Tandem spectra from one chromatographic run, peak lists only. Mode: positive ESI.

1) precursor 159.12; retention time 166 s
strong (>30%): 55.99 115.09
medium (5-30%): 73.01 91.04 95.18 108.06 126.09 136.08 154.11 159.26

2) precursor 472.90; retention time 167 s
strong (>30%): 67.43 73.93 109.18 121.40 152.53 173.54 173.58 188.00 200.26 204.06

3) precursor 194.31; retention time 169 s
strong (>30%): 112.08 135.18 194.31
medium (5-30%): 58.12 71.01 89.04 107.16 130.11 149.21 173.54

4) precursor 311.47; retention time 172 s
strong (>30%): 135.18 161.26 209.32 237.35 311.47
medium (5-30%): 107.19 173.55 177.23 255.38 270.55

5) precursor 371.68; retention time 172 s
strong (>30%): 71.16 101.16 111.15 129.18 147.21
medium (5-30%): 91.15 130.19 146.85 165.67 173.54

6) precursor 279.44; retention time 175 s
strong (>30%): 149.17 219.27 279.37
medium (5-30%): 57.13 279.49
weak (<5%): 166.25 167.26 173.54 201.25 220.28

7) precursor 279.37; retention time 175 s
strong (>30%): 149.17 150.18 219.27 220.28
medium (5-30%): 67.30 101.16 173.54 202.25 216.13 221.74

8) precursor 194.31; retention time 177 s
strong (>30%): 112.08 135.18 194.31
medium (5-30%): 58.12 71.01 89.04 107.16 130.11 149.21 173.55

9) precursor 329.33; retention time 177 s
strong (>30%): 99.08 265.14
medium (5-30%): 173.55 175.17 209.09 227.12 237.11 247.11 283.16 329.52

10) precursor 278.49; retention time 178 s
strong (>30%): 149.17 151.21 166.25 219.27 278.49
medium (5-30%): 57.13 170.10 173.54 214.13 232.16

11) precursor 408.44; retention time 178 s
strong (>30%): 253.28 408.44
medium (5-30%): 89.96 108.15 156.17 173.54 225.26 235.25 254.28 281.78

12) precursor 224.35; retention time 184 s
strong (>30%): 93.16 114.08 132.10 142.10 160.13 224.35
medium (5-30%): 73.01 79.13 121.18 165.22

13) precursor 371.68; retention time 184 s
strong (>30%): 101.16 111.15 129.18 147.21
medium (5-30%): 63.37 71.16 91.15 164.30 173.54 285.29

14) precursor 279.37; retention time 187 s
strong (>30%): 149.17 219.27 279.37
weak (<5%): 57.13 166.25 167.26 173.54 201.25 279.49 279.51

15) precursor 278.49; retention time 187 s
strong (>30%): 149.17 151.21 166.25 219.27 278.49
medium (5-30%): 170.10 201.25 214.13
weak (<5%): 57.13 196.11

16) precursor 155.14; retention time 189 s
strong (>30%): 73.01 91.04 114.08 114.20 132.10 155.31
medium (5-30%): 55.11 73.15 109.07 155.14

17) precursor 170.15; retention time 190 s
strong (>30%): 55.99 115.09 129.08 170.26
medium (5-30%): 92.14 93.15 97.06 129.10 147.11 170.23

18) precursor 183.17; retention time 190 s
strong (>30%): 85.04 118.10
medium (5-30%): 55.11 103.07 107.19 117.09 121.08 121.10 144.14 173.54

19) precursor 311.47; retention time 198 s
strong (>30%): 135.18 161.26 209.32 237.35 311.47
medium (5-30%): 162.26 173.54 255.38 270.55 311.49

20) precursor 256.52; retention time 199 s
strong (>30%): 256.52
medium (5-30%): 57.13 84.14 95.18 133.03 173.54 175.27 209.27 239.39 241.93

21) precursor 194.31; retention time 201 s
strong (>30%): 112.08 135.18 194.31
medium (5-30%): 58.12 71.01 89.04 107.16 112.10 130.11 149.21

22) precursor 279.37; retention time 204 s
strong (>30%): 149.17 219.27 279.37
medium (5-30%): 279.49
weak (<5%): 57.13 166.25 167.26 173.54 201.25 220.28

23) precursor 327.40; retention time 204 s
strong (>30%): 99.08 327.40
medium (5-30%): 95.11 95.14 152.21 153.22 175.17 233.27 251.30
weak (<5%): 263.14

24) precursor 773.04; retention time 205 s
strong (>30%): 173.54 239.33
medium (5-30%): 167.22 225.27 240.33 295.40 299.36 380.63 631.23 731.42

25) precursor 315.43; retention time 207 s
strong (>30%): 149.21
medium (5-30%): 105.14 173.54
weak (<5%): 81.15 150.21 157.14 207.94 216.87 283.32 315.49

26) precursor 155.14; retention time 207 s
strong (>30%): 73.01 73.15 91.04 114.08 132.10 155.31
medium (5-30%): 55.11 109.07 114.20 155.14

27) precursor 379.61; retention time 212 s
strong (>30%): 232.31 233.31 250.33 251.34
medium (5-30%): 71.16 173.54 234.31 252.34
weak (<5%): 89.15 105.14

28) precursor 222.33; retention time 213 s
strong (>30%): 58.12 91.14 112.08 119.17 135.18 140.10 178.30 222.33
medium (5-30%): 158.13 163.20

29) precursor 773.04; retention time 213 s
strong (>30%): 173.54 225.27 239.33
medium (5-30%): 167.22 240.33 250.03 295.40 299.36 369.49 665.83

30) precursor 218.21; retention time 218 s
strong (>30%): 115.09 177.15 195.18
medium (5-30%): 55.99 105.09 133.11 136.08 138.12 173.54 218.21

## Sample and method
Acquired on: Orbitrap ID-X
Sample: run type: pooled QC; method: Orbitrap ID-X, positive mode, MS2
Study: DOM Interlab-LCMS 2021 - lab13
Keywords: DOM, Interlab study
Repository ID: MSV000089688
